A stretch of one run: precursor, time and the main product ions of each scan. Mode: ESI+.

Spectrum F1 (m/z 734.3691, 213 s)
MZ, INTENSITY
136.076, 256
167.084, 168
183.152, 401
186.125, 261
211.148, 579
212.150, 420
214.120, 362
256.134, 187
311.125, 360
315.170, 173
470.261, 205
521.260, 999
521.386, 224
522.253, 519
603.354, 166
614.691, 187
732.350, 235
734.368, 166

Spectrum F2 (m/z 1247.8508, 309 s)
MZ, INTENSITY
426.359, 79
427.257, 83
431.276, 348
432.277, 170
433.280, 140
552.324, 100
789.359, 81
817.593, 79
818.610, 122
836.544, 114
837.540, 246
838.551, 108
839.562, 999
839.691, 130
840.567, 484
840.722, 82
841.563, 383
843.571, 127

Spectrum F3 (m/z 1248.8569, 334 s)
MZ, INTENSITY
355.260, 76
373.272, 90
415.171, 68
426.321, 225
427.321, 67
428.341, 81
429.257, 68
431.277, 280
432.278, 111
817.576, 158
818.583, 270
819.594, 111
820.595, 93
835.613, 139
836.607, 115
839.563, 999
840.565, 560
841.564, 180

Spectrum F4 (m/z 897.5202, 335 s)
MZ, INTENSITY
81.985, 110
104.059, 108
215.138, 101
252.273, 121
303.680, 101
355.262, 515
356.266, 160
373.274, 246
381.154, 112
431.273, 310
436.337, 107
453.252, 125
472.224, 130
487.304, 151
489.236, 999
489.323, 264
490.244, 473
491.235, 393

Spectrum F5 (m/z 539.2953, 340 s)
MZ, INTENSITY
114.940, 128
132.095, 150
147.038, 139
159.114, 159
196.139, 137
211.142, 128
215.138, 157
221.159, 135
240.138, 155
260.853, 148
321.173, 132
326.125, 144
367.124, 144
392.928, 130
400.264, 130
467.171, 164
473.854, 153
539.293, 999

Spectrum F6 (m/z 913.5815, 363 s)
MZ, INTENSITY
86.099, 75
373.282, 60
374.274, 50
391.286, 56
392.287, 133
413.264, 999
414.272, 335
415.274, 53
425.190, 52
523.112, 52
523.304, 122
524.321, 67
819.499, 102
820.509, 66
821.519, 65
841.494, 69
842.478, 77
877.460, 112

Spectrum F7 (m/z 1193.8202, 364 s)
MZ, INTENSITY
101.853, 43
200.892, 46
277.978, 52
365.136, 48
410.285, 42
413.267, 999
413.337, 45
414.268, 265
415.206, 42
415.273, 147
431.275, 53
703.347, 42
803.543, 748
803.673, 64
804.543, 427
805.549, 157
806.553, 85
1191.726, 45

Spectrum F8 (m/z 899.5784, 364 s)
MZ, INTENSITY
118.097, 75
119.058, 73
129.072, 80
235.116, 82
266.081, 68
301.140, 79
374.272, 67
390.687, 67
391.282, 90
392.281, 202
404.335, 68
411.248, 79
413.264, 999
414.271, 220
423.205, 74
479.245, 68
505.274, 82
508.282, 85

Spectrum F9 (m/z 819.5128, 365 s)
MZ, INTENSITY
261.175, 124
282.012, 106
285.241, 210
292.707, 110
331.189, 117
355.251, 148
413.263, 393
413.370, 108
426.264, 144
429.143, 124
429.240, 999
430.244, 243
431.246, 124
431.278, 117
452.259, 113
516.238, 113
572.338, 108
692.393, 117

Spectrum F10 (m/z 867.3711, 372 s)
MZ, INTENSITY
119.927, 56
229.156, 53
259.168, 45
277.186, 49
288.178, 58
308.875, 57
335.330, 54
358.835, 49
416.241, 58
430.763, 45
437.192, 161
453.168, 999
454.171, 464
455.164, 123
456.250, 47
477.158, 49
609.037, 49
781.454, 46

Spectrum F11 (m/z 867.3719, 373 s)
MZ, INTENSITY
130.092, 42
206.101, 51
398.652, 44
437.195, 116
438.212, 48
453.168, 999
454.171, 313
454.230, 62
455.172, 104
455.213, 43
455.270, 42
457.195, 40
474.331, 39
502.533, 40
507.294, 39
539.275, 40
626.229, 44
658.419, 49

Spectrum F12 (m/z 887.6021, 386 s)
MZ, INTENSITY
123.886, 76
315.318, 81
337.262, 76
357.280, 169
358.280, 229
411.316, 76
413.266, 208
414.259, 87
415.283, 132
416.276, 124
492.277, 105
493.309, 98
494.324, 218
495.307, 999
496.308, 615
497.309, 201
500.261, 104
868.324, 95

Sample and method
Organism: Mus musculus
MS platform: maXis
Method: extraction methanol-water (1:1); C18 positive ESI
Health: healthy
Genotype: specific pathogen free
Extract: methanol-water (1:1)
Sex: female
Dataset: 3D Germ Free and Specific Pathogen Free Mice
Keywords: mouse
Accession: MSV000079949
